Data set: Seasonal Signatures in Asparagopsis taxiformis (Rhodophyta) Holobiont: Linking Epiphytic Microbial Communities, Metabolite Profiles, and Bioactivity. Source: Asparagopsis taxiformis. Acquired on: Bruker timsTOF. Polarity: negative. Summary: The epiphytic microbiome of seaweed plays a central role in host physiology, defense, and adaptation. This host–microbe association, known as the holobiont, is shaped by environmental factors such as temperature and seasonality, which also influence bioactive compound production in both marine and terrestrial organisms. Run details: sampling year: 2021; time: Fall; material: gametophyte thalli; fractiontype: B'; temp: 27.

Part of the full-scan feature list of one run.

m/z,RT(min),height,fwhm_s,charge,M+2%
180.9143,0.41,4.1e4,5,-,-
182.9122,0.41,4.1e4,5,-,-
138.9223,0.41,3.6e4,7,-,-
136.9244,0.41,3.4e4,7,-,-
139.0038,0.41,7.1e3,10,-,-
118.9987,0.44,1.1e5,7,-,-
137.0093,0.44,8.1e4,5,-,-
100.9881,0.44,5.9e4,7,-,-
116.9830,0.44,2.0e4,7,-,-
190.9691,0.44,1.6e4,7,-,-
190.9350,0.44,8.7e3,5,-,-
264.9356,0.44,5.0e3,9,-,-
177.8696,0.47,1.6e5,7,-,-
274.8227,0.47,1.3e5,7,-,-
276.8205,0.47,1.3e5,7,-,-
236.8779,0.47,1.2e5,5,-,-
160.8431,0.47,1.1e5,7,-,-
335.8287,0.47,7.8e4,5,-,-
333.8309,0.47,7.6e4,5,-,-
179.8677,0.47,7.5e4,7,-,-
175.8717,0.47,7.2e4,7,-,-
238.8761,0.47,6.6e4,5,-,-
332.7283,0.47,6.3e4,7,-,-
234.8800,0.47,6.3e4,5,-,-
286.7401,0.47,6.1e4,9,-,-
334.7261,0.47,5.9e4,7,-,-
162.8410,0.47,5.5e4,5,-,-
158.8452,0.47,5.5e4,9,-,-
281.9173,0.47,5.2e4,5,-,-
272.8247,0.47,4.3e4,7,-,-
201.9908,0.47,4.1e4,5,-,-
199.9929,0.47,3.9e4,5,-,-
432.7811,0.47,3.4e4,5,-,-
280.8679,0.47,3.1e4,5,-,-
284.7420,0.47,3.1e4,7,-,-
337.8268,0.47,2.8e4,5,-,-
331.8325,0.47,2.5e4,5,-,-
279.9195,0.47,2.5e4,5,-,-
283.9152,0.47,2.4e4,5,-,-
430.7836,0.47,2.0e4,5,-,-
